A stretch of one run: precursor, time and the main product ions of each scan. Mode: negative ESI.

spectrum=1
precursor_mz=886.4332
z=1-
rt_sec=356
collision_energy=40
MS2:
78.9575 [100.0]
526.2035 [84.0]
196.8943 [47.3]
179.8912 [38.7]
116.9272 [30.8]
180.8993 [19.2]
544.2104 [11.6]
99.9243 [11.2]
115.9193 [9.7]
177.9120 [8.1]
178.8837 [7.1]
219.9230 [7.1]
163.8967 [6.1]
399.2338 [5.8]
262.9665 [5.4]
62.9625 [5.2]
854.4407 [5.2]
196.0382 [3.4]
836.4535 [2.9]
222.9356 [2.8]
181.9068 [2.8]
194.8787 [2.7]

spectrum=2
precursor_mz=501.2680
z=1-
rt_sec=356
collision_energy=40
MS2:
99.9244 [100.0]
116.9272 [57.3]
115.9194 [16.5]
132.9224 [9.9]
117.9350 [1.9]
131.9139 [1.0]

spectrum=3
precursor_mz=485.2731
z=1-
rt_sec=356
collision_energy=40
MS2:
115.9194 [100.0]
116.9272 [93.3]
485.2738 [15.6]
99.9245 [7.9]
100.9325 [1.4]
132.9226 [1.1]
453.3678 [1.1]

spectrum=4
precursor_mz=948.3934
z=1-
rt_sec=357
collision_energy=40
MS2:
916.4064 [100.0]
78.9575 [61.3]
242.8602 [50.8]
162.8923 [35.8]
588.1655 [19.8]
257.8475 [12.8]
241.8617 [11.0]
146.8973 [9.3]
225.8571 [9.0]
177.8799 [7.4]
121.9997 [5.3]
171.8925 [4.7]
187.9251 [4.6]
145.8889 [4.5]
659.4127 [4.4]
587.1642 [4.4]
737.7856 [4.1]
801.7443 [4.1]
473.1241 [4.0]
323.1125 [4.0]
267.8936 [3.9]
79.0964 [3.9]

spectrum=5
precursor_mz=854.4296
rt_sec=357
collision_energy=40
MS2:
78.9575 [100.0]
542.1986 [75.4]
196.8941 [49.4]
179.8915 [38.7]
794.5493 [31.7]
329.2415 [23.4]
328.2385 [18.5]
116.9270 [18.0]
255.2339 [16.6]
327.2338 [13.4]
256.2370 [12.6]
180.8993 [11.2]
752.5322 [10.0]
143.1346 [9.8]
279.9691 [9.8]
510.0390 [9.6]
279.2330 [9.6]
284.2463 [9.5]
797.1177 [9.2]
207.9814 [8.7]
299.9164 [8.0]
330.2399 [7.7]

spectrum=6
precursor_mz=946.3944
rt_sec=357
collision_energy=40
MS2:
914.4066 [100.0]
78.9575 [60.2]
240.8593 [36.5]
160.8917 [27.2]
586.1657 [20.5]
239.8606 [18.2]
159.8932 [11.7]
223.8563 [8.4]
144.8966 [7.3]
255.8455 [6.9]
175.8792 [5.6]
143.8889 [4.4]
375.1270 [4.2]
389.3002 [4.1]
427.2904 [4.1]
351.0501 [4.0]
185.9243 [4.0]
238.8601 [3.9]
696.3611 [3.9]
474.0496 [3.7]
169.8934 [3.6]

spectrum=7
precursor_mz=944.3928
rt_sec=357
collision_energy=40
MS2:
912.4034 [100.0]
78.9573 [53.3]
238.8607 [50.4]
158.8923 [32.6]
69.0740 [22.1]
584.1665 [14.8]
272.7368 [13.2]
746.0878 [12.5]

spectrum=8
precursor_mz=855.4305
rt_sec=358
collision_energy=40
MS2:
78.9576 [100.0]
543.1987 [53.3]
333.3625 [34.8]
676.2748 [33.3]
416.2646 [31.4]

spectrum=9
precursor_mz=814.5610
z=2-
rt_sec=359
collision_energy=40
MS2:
279.2325 [100.0]
754.5410 [89.6]
267.2326 [43.1]
699.7719 [3.2]
381.0025 [3.2]
842.9734 [3.1]
573.0155 [3.1]
211.7177 [3.1]
545.7578 [3.0]
379.0241 [2.9]
265.2079 [2.7]

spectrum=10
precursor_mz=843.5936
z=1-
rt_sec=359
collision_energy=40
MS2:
115.9195 [100.0]
158.9744 [19.6]
159.5017 [3.9]
170.4176 [3.7]
86.4252 [3.5]

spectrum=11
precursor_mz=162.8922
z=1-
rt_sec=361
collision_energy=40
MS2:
162.8926 [100.0]
92.9943 [6.5]
145.8895 [5.0]
142.9917 [3.7]
68.9943 [1.0]
118.9915 [0.9]
94.9926 [0.8]

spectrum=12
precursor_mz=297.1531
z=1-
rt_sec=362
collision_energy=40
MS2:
297.1531 [100.0]
183.0113 [54.5]
197.0266 [5.7]
62.9624 [5.1]
228.9894 [4.5]
256.9847 [4.1]
276.9901 [4.0]
184.0190 [2.4]
68.9942 [1.7]
194.8955 [1.6]
238.2172 [1.5]
98.8922 [1.5]
67.0219 [1.4]
79.9556 [1.3]

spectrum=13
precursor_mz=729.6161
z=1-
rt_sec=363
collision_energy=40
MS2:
664.6196 [100.0]
70.5183 [99.1]
213.1107 [91.6]
112.2004 [78.5]
53.2842 [78.0]
75.3794 [76.9]
60.9549 [70.8]

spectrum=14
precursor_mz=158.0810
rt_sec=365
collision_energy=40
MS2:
115.9194 [100.0]
116.0704 [28.4]
58.0283 [24.0]
158.0813 [11.3]
114.0912 [8.6]
140.0708 [7.5]
98.0597 [5.4]
141.8893 [4.5]
116.9272 [2.9]
99.9243 [2.9]
142.8900 [2.5]
100.9324 [1.7]
112.0755 [1.7]
113.9248 [1.3]
68.0490 [1.1]

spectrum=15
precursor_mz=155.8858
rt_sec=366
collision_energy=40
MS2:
155.8860 [100.0]
139.8909 [9.8]
84.0440 [4.6]
58.0283 [3.5]
85.0280 [1.6]
97.0280 [1.2]
127.0305 [1.1]
69.9335 [1.0]
70.9046 [0.9]

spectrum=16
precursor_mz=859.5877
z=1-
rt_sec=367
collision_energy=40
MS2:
115.9194 [100.0]
158.9744 [26.3]
116.9269 [4.5]
266.2354 [3.2]
639.5339 [3.1]
100.9319 [3.1]
825.7869 [3.0]
382.7258 [2.8]
351.0977 [2.7]
188.9998 [2.5]
132.9222 [2.3]
67.8958 [2.2]

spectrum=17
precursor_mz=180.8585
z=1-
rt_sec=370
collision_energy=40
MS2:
180.8584 [100.0]
163.8875 [6.3]
136.9821 [4.2]
164.8946 [3.0]
79.9558 [2.9]
92.9926 [2.9]
160.9842 [2.5]
161.0017 [2.4]
132.9897 [2.3]
68.9941 [2.1]
140.9949 [1.6]
94.9925 [1.0]
104.9946 [0.9]
51.0039 [0.8]

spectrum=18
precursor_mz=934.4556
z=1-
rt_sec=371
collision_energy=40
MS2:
196.8942 [100.0]
78.9576 [84.1]
283.2643 [29.8]
830.4122 [27.1]
179.8915 [26.6]
115.9191 [13.6]
114.9485 [13.1]
505.1139 [11.5]
463.1519 [11.4]
653.4015 [10.7]
99.9238 [10.7]
447.1664 [9.9]
700.7581 [9.9]
178.8837 [8.9]
134.1293 [8.8]
274.8910 [8.5]

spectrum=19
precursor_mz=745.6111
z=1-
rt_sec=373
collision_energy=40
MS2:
78.9575 [100.0]
279.2320 [54.6]
154.8467 [50.0]
66.9881 [46.2]
573.5092 [45.1]
588.3002 [45.0]
484.0793 [44.7]
635.8532 [44.7]
155.8194 [44.3]
176.9644 [41.4]
155.9994 [41.0]
257.9822 [39.8]
94.8623 [39.8]
78.0726 [36.3]

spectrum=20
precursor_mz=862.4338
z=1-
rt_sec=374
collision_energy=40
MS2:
78.9574 [100.0]
196.8941 [39.8]
862.4289 [37.2]
255.2337 [33.3]
115.9195 [26.2]
99.9244 [25.7]
179.8914 [20.0]
518.1984 [19.8]
802.3901 [17.1]
152.9945 [14.8]
844.4213 [13.1]
180.8995 [11.2]
141.9587 [8.7]
116.9274 [7.9]
802.5761 [7.8]
178.8836 [7.7]
516.1802 [7.2]
228.9471 [7.1]
204.8337 [6.4]
66.0180 [5.4]
63.9999 [5.1]

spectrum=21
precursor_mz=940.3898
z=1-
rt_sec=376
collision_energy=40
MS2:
115.9194 [100.0]
908.4008 [93.2]
78.9576 [56.2]
242.8600 [46.6]
162.8924 [30.7]
158.9752 [29.5]
580.1595 [13.5]
255.2334 [13.3]
241.8620 [11.4]
171.8933 [9.0]
187.9249 [7.8]
161.8928 [7.6]
401.1224 [7.4]
122.0000 [6.9]
226.8667 [6.7]
884.9666 [6.3]
330.3771 [6.3]
289.1292 [5.5]
429.8570 [5.3]
473.1228 [5.3]
439.8306 [5.2]
174.9277 [4.9]

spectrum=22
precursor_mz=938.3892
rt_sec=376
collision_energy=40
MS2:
906.4019 [100.0]
78.9575 [80.6]
240.8596 [46.4]
160.8918 [29.4]
239.8618 [17.8]
578.1608 [16.2]
159.8932 [12.6]
255.2337 [12.4]
879.7628 [10.5]
144.8968 [9.9]
238.8614 [7.3]
916.6285 [7.0]

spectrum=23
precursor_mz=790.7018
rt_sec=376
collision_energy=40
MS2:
78.9575 [100.0]
255.2345 [44.4]
703.6764 [41.7]
327.2330 [40.4]
152.9948 [34.0]
421.4142 [25.7]
281.2497 [23.7]
283.2440 [16.9]
154.0017 [13.0]
439.4309 [9.6]
417.2423 [9.0]
96.9681 [7.7]
347.7913 [7.4]

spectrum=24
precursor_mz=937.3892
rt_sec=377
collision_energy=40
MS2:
905.4048 [100.0]
78.9576 [64.6]
239.8608 [37.4]
159.8931 [35.3]
577.1636 [18.8]
238.8600 [13.3]
255.2331 [11.4]
398.1269 [10.6]
871.7762 [8.5]
315.7151 [7.8]
264.8916 [7.6]
369.4471 [7.5]
143.8988 [7.3]
232.2744 [7.0]

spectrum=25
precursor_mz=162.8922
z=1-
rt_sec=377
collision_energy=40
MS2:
162.8926 [100.0]
92.9943 [7.7]
145.8895 [6.8]
142.9917 [4.5]
116.9197 [3.1]
119.0490 [1.3]
135.0446 [1.2]
68.9939 [1.1]
94.9926 [1.0]

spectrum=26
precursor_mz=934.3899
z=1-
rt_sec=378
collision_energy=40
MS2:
902.4041 [100.0]
78.9575 [75.1]
236.8613 [69.1]
156.8938 [29.4]
255.2338 [14.3]
574.1641 [12.3]
261.8917 [10.6]
902.2485 [9.0]
735.9278 [8.4]
389.8647 [8.2]
196.8955 [8.1]
531.1226 [7.7]
121.9998 [7.7]
181.9269 [7.6]
194.8747 [7.0]
84.0917 [5.8]

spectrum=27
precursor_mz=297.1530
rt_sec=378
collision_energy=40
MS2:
297.1528 [100.0]
183.0112 [45.1]
197.0268 [5.8]
62.9624 [3.4]
228.9889 [2.5]
216.9910 [2.3]
276.9898 [2.2]
184.0194 [2.2]
216.0114 [2.0]
169.0072 [2.0]
256.9842 [1.9]
70.0512 [1.5]
86.0267 [1.4]

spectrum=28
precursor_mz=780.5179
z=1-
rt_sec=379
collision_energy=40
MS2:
303.2328 [100.0]
780.5165 [36.5]
78.9576 [14.6]
464.7405 [10.1]
122.9842 [9.7]
186.9711 [9.3]
132.9830 [9.1]
488.0580 [9.0]
65.8916 [8.1]

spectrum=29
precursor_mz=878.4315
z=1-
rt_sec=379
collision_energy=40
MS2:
78.9575 [100.0]
518.2003 [51.7]
179.8916 [37.2]
196.8943 [29.5]
818.5590 [25.0]
116.9274 [24.0]
327.2338 [21.3]
180.8990 [16.3]
282.2510 [10.5]
289.0270 [10.2]
232.8821 [10.1]
255.2346 [9.9]
603.6254 [9.7]
115.9196 [9.2]
62.8895 [7.3]

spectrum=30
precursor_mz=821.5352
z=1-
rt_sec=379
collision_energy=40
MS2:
821.5398 [100.0]
327.2332 [97.5]
283.2678 [68.1]
78.9578 [57.8]
152.9948 [37.9]
59.0123 [17.6]
283.2372 [15.3]
511.3008 [12.3]

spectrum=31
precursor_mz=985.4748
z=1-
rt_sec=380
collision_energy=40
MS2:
78.9575 [100.0]
985.4751 [51.6]
179.8915 [37.7]
116.9270 [37.5]
196.8948 [33.0]
99.9245 [25.8]
967.4604 [25.7]
180.8991 [25.1]
115.9194 [25.1]
283.2640 [14.3]
754.6354 [9.9]
302.2919 [9.4]
226.8003 [9.3]
372.7488 [9.1]
327.1202 [8.6]
298.8256 [8.2]

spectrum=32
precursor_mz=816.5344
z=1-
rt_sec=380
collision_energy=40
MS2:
303.2341 [100.0]
255.2334 [49.0]
766.5389 [47.9]
327.2343 [36.8]
608.5397 [32.1]
281.2498 [30.1]
253.2220 [29.3]
285.2892 [28.1]
758.2010 [27.5]
462.0669 [27.3]
354.3643 [26.8]
494.4381 [23.3]
78.0141 [20.4]

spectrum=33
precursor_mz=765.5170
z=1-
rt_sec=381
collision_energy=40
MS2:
256.2368 [100.0]
328.2371 [98.5]
329.2401 [76.5]
78.9576 [75.8]
255.2335 [75.6]
257.2399 [65.5]
765.5202 [63.7]
327.2334 [49.0]
284.2472 [40.9]
330.2435 [37.1]
285.2498 [26.8]
140.0106 [24.2]
283.2437 [20.1]
454.2852 [17.3]
258.2416 [16.9]
59.0123 [12.6]
453.2803 [10.5]
305.2480 [8.9]
196.0373 [7.8]
455.2855 [7.3]
80.9617 [7.1]
306.2529 [6.7]

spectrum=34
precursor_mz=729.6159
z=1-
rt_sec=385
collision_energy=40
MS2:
462.6915 [100.0]
133.8775 [91.6]
279.9222 [82.6]
182.9898 [81.5]
139.9349 [78.4]
61.9123 [74.6]

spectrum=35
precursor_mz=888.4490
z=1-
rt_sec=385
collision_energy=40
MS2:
78.9575 [100.0]
196.8941 [42.3]
99.9244 [27.9]
281.2502 [20.8]
179.8916 [18.5]
115.9193 [16.9]
544.2138 [15.8]
152.9950 [15.3]
828.4034 [15.0]
180.8991 [12.7]
870.4338 [10.5]
114.9478 [8.2]
96.9682 [6.9]
141.9591 [6.2]
284.2695 [6.1]
241.0141 [5.0]

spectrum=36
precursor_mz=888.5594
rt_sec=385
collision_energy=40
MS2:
78.9575 [100.0]
196.8938 [42.9]
281.2499 [27.2]
99.9244 [27.2]
179.8914 [27.2]
888.5634 [20.7]
115.9194 [16.2]
544.2138 [14.7]
152.9949 [13.8]
141.9589 [12.8]
828.3998 [10.9]
196.0373 [9.2]
870.4405 [8.7]
114.9477 [7.9]
180.8992 [7.7]
96.9682 [7.6]
283.2622 [6.1]
178.8836 [5.6]
241.0130 [5.5]
284.2676 [5.3]
605.8132 [4.7]
786.5117 [4.4]

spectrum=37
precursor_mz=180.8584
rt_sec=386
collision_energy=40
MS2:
180.8584 [100.0]
163.8870 [4.7]
68.9941 [3.0]
164.8948 [2.6]
132.9895 [2.3]
161.0001 [2.2]
140.9954 [2.0]
160.9843 [1.9]
79.9557 [1.8]
92.9928 [1.3]
116.9942 [1.3]
94.9925 [1.3]
174.1952 [1.0]

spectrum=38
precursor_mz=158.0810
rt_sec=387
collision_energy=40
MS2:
115.9194 [100.0]
116.0705 [22.6]
58.0283 [18.6]
158.0812 [9.0]
114.0911 [5.8]
140.0708 [4.9]
116.9270 [4.0]
99.9244 [3.1]
98.0598 [3.1]
141.8892 [2.7]
100.9321 [2.2]
142.8899 [1.3]
112.0748 [1.2]
113.9246 [1.2]
132.9224 [1.1]

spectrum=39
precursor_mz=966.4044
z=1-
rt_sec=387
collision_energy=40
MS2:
934.4184 [100.0]
115.9194 [82.4]
242.8604 [46.0]
78.9575 [43.7]
162.8925 [32.1]
158.9746 [14.1]
606.1755 [13.1]
241.8617 [7.1]
427.1396 [6.9]
122.0000 [6.2]
281.2490 [5.7]
312.3904 [5.3]
171.8927 [5.2]
163.8271 [4.9]
214.8682 [4.9]
76.0727 [4.7]
146.8977 [4.5]
200.0374 [4.3]

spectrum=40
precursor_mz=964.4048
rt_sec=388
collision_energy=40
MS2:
932.4183 [100.0]
78.9575 [55.0]
240.8593 [38.2]
160.8920 [33.6]
239.8611 [16.0]
159.8930 [15.1]
281.2504 [13.2]
604.1745 [8.5]
650.1602 [7.9]
265.8925 [5.6]
144.8970 [5.0]
270.1114 [4.8]
782.6975 [4.6]
873.5157 [4.4]
313.1168 [4.4]
284.0773 [4.4]
403.1497 [4.3]
215.9218 [4.3]
113.9251 [4.0]
230.0009 [4.0]
245.0312 [4.0]
74.9282 [3.7]

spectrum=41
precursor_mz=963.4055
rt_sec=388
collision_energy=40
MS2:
931.4182 [100.0]
78.9575 [57.7]
239.8609 [47.9]
159.8931 [39.8]
238.8603 [16.6]
603.1765 [15.6]
281.2501 [8.8]
215.9205 [6.9]
424.1432 [6.6]
122.0001 [5.4]
244.2913 [5.3]
174.8790 [5.3]
158.8910 [5.2]
368.1021 [5.0]
223.1453 [4.9]
210.1972 [4.8]
197.9653 [4.7]

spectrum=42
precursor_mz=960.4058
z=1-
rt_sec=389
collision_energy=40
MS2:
928.4173 [100.0]
236.8612 [57.9]
78.9575 [48.6]
156.8935 [40.3]
600.1782 [17.7]
281.2477 [11.5]
140.8988 [10.9]
928.2460 [8.0]
165.8937 [7.1]
171.8808 [6.7]
759.2531 [6.3]
201.0848 [5.4]
145.1404 [5.2]

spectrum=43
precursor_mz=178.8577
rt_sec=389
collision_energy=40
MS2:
178.8577 [100.0]
161.8846 [13.7]
162.8926 [10.0]
92.9943 [6.5]
69.9915 [2.5]
111.0041 [2.3]
130.9917 [1.9]
159.0056 [1.8]
118.9924 [1.4]
158.9855 [1.4]

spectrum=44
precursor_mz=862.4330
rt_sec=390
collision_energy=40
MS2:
78.9575 [100.0]
283.2640 [34.9]
279.2328 [28.7]
241.0125 [27.6]
152.9945 [20.2]
280.2363 [19.5]
284.2672 [18.6]
96.9682 [16.6]
255.2355 [10.5]
69.0694 [9.6]
196.8951 [8.5]
179.8917 [8.0]
99.9247 [7.1]
420.2649 [5.5]
518.2022 [5.4]
223.0006 [5.3]
115.9195 [4.7]
582.3206 [4.7]
581.3109 [4.5]
642.3452 [3.8]
259.0241 [3.6]
242.0175 [3.5]

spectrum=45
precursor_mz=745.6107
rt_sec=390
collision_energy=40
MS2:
699.5977 [100.0]
506.0703 [78.9]
357.7784 [77.5]
189.0308 [69.7]
235.1002 [68.8]
104.0252 [66.1]

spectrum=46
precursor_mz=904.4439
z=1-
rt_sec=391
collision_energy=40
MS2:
78.9576 [100.0]
544.2108 [63.9]
179.8914 [58.9]
196.8941 [48.1]
116.9272 [25.3]
590.1973 [20.0]
261.9566 [16.0]
115.9191 [15.7]
180.8995 [14.5]
99.9245 [13.0]
600.0764 [8.5]
133.9354 [7.5]

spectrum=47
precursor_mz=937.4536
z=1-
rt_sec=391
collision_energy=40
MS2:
78.9575 [100.0]
581.2171 [25.9]
281.2488 [21.5]
239.8612 [12.8]
845.4376 [12.2]
553.2227 [11.7]
537.2281 [11.6]
140.0109 [10.7]
196.0378 [9.6]
627.1989 [9.5]
478.2941 [8.9]
492.1539 [8.3]
252.9550 [8.2]
455.5589 [7.9]
152.9945 [7.5]

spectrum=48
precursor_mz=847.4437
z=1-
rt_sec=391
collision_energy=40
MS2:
847.4451 [100.0]
78.9575 [78.3]
115.9195 [35.8]
179.8914 [28.1]
196.8947 [27.9]
255.2331 [19.6]
116.9272 [15.8]
180.8989 [14.0]
99.9243 [11.8]
281.2480 [11.5]
152.9945 [9.5]
236.9259 [8.2]
235.9198 [8.1]
435.1233 [6.8]
172.9536 [5.9]
728.9807 [5.1]
727.4152 [4.5]
276.9989 [4.2]
178.8842 [3.9]

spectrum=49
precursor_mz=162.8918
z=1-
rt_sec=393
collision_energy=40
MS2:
162.8926 [100.0]
92.9942 [8.5]
145.8896 [6.5]
142.9922 [4.5]
91.0177 [1.9]
118.9909 [1.5]
105.9996 [1.1]
81.9329 [1.0]
56.9107 [1.0]

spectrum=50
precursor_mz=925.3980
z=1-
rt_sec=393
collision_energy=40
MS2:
875.3981 [100.0]
242.8598 [83.3]
78.9577 [54.7]
162.8922 [52.1]
255.2341 [23.8]
241.8609 [16.0]
281.2501 [12.6]
484.5104 [12.1]
223.8705 [11.2]
260.8480 [11.1]
271.8170 [11.1]
143.9078 [10.8]
236.1220 [10.6]
323.7692 [10.1]
208.9850 [9.9]
252.9519 [9.7]

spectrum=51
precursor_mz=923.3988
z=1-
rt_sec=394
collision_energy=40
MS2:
873.3983 [100.0]
240.8593 [91.2]
78.9574 [60.2]
160.8919 [36.1]
239.8599 [16.9]
533.1970 [15.6]
134.0390 [15.1]
515.9266 [15.0]
237.7961 [13.6]

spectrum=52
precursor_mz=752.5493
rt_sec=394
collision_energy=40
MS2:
281.2482 [100.0]
255.2332 [83.4]
752.5517 [60.9]
78.9575 [31.2]
158.0264 [14.9]
689.5802 [6.3]
302.9477 [5.9]
199.0228 [5.9]
152.9951 [5.3]
76.0121 [5.0]

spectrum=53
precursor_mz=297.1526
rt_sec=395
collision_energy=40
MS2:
297.1533 [100.0]
183.0114 [51.8]
256.9844 [4.7]
62.9625 [3.9]
228.9898 [3.9]
197.0274 [3.9]
184.0197 [3.6]
216.0095 [3.6]
216.9928 [1.8]
91.0508 [1.8]
99.9542 [1.7]

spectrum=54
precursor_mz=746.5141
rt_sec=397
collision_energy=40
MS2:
301.2172 [100.0]
61.9868 [76.7]
78.9576 [43.2]
303.2330 [20.9]
462.3009 [18.6]
746.5142 [18.2]
257.2278 [15.9]
436.7602 [9.6]
412.3141 [9.4]
344.3290 [9.3]
181.8340 [9.2]

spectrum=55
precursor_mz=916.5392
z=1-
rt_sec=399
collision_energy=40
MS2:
115.9194 [100.0]
158.9744 [25.0]
69.9486 [3.6]
235.7479 [2.6]
336.8700 [2.2]
559.3951 [2.2]
361.2808 [2.2]
275.7107 [2.1]
116.9267 [2.0]
99.9249 [2.0]

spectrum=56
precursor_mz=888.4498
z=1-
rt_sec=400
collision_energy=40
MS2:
78.9576 [100.0]
196.8928 [49.1]
340.8336 [36.6]
626.4504 [36.6]
544.2157 [36.0]
369.0071 [35.4]
436.9750 [33.4]
255.0261 [33.4]
529.3064 [31.4]
83.9047 [28.6]
173.8860 [28.0]

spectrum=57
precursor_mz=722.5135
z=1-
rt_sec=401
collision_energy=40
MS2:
279.2329 [100.0]
78.9576 [12.8]
722.5143 [10.3]
460.2860 [6.5]
140.0110 [5.1]
574.2695 [4.0]
421.8046 [3.4]
150.1406 [3.4]
157.1989 [3.1]
209.9604 [3.1]
106.0803 [3.0]
133.1012 [3.0]
219.9512 [2.9]
241.0646 [2.9]
256.8264 [2.7]

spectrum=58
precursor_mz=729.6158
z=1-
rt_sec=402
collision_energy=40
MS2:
70.0103 [100.0]
500.6794 [72.6]
227.8818 [61.9]
185.0337 [55.9]

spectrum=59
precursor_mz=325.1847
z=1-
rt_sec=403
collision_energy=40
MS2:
325.1847 [100.0]
183.0114 [39.7]
197.0272 [9.4]
230.0257 [1.7]
79.9557 [1.5]
264.9895 [1.5]
184.0188 [1.4]
119.0487 [1.4]
216.0091 [1.4]
198.0350 [1.2]
170.0029 [1.0]
228.9887 [0.9]
225.0581 [0.9]
239.0745 [0.8]
304.9824 [0.8]
284.9955 [0.7]
301.8663 [0.7]
65.9058 [0.6]
105.0650 [0.6]
60.9725 [0.6]

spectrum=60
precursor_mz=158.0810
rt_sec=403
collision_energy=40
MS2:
115.9194 [100.0]
116.0704 [25.8]
58.0284 [21.6]
158.0812 [11.1]
140.0705 [6.1]
114.0910 [5.9]
98.0599 [4.5]
116.9272 [4.4]
141.8892 [4.2]
99.9243 [3.0]
100.9322 [2.3]
112.0756 [1.7]
142.8898 [1.5]
132.9224 [1.4]

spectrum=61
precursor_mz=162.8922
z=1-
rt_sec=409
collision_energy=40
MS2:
162.8927 [100.0]
92.9943 [8.2]
145.8894 [7.1]
142.9915 [5.3]
118.9914 [1.7]
91.0176 [1.5]
94.9924 [1.1]
68.9942 [0.8]
121.0399 [0.8]
121.1474 [0.7]
56.0485 [0.7]
99.8520 [0.6]
107.9878 [0.6]
101.9457 [0.6]

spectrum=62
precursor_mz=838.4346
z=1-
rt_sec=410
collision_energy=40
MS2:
78.9575 [100.0]
255.2338 [41.1]
838.4291 [34.9]
99.9244 [30.7]
778.5680 [29.6]
196.8947 [23.4]
152.9952 [22.9]
328.2394 [20.9]
115.9194 [20.7]
820.4159 [19.2]
778.3851 [19.0]
518.1980 [18.4]
179.8908 [12.5]
777.5475 [9.5]
318.3494 [9.1]
181.8898 [8.6]
309.3706 [7.9]

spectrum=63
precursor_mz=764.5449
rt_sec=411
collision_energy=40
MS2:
329.2493 [100.0]
255.2333 [83.7]
78.9575 [24.1]
241.2177 [23.3]
303.2326 [17.8]
704.5234 [10.3]
140.0107 [9.4]
281.2485 [8.8]
452.2781 [7.6]
196.0373 [5.0]
285.2595 [4.6]
59.0122 [2.9]
121.9997 [2.1]
434.2656 [1.8]
61.9869 [1.7]
241.1927 [1.2]

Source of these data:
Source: Mus musculus
Instrument: Thermo Q Exactive Plus Orbitrap
Preparation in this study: Heart tissue two-phase lipid extraction, dried and resuspended in acetonitrile/isopropanol/water. CSH C18 UHPLC, Q Exactive Plus, positive and negative ESI, full MS plus data-dependent MS/MS.
Method: negative ion mode, reversed phase C18
Material: heart
Treatment: transverse aortic constriction
Time: 8 weeks post-surgery
Genotype: Fgf21 floxed control (wild type)
Dataset: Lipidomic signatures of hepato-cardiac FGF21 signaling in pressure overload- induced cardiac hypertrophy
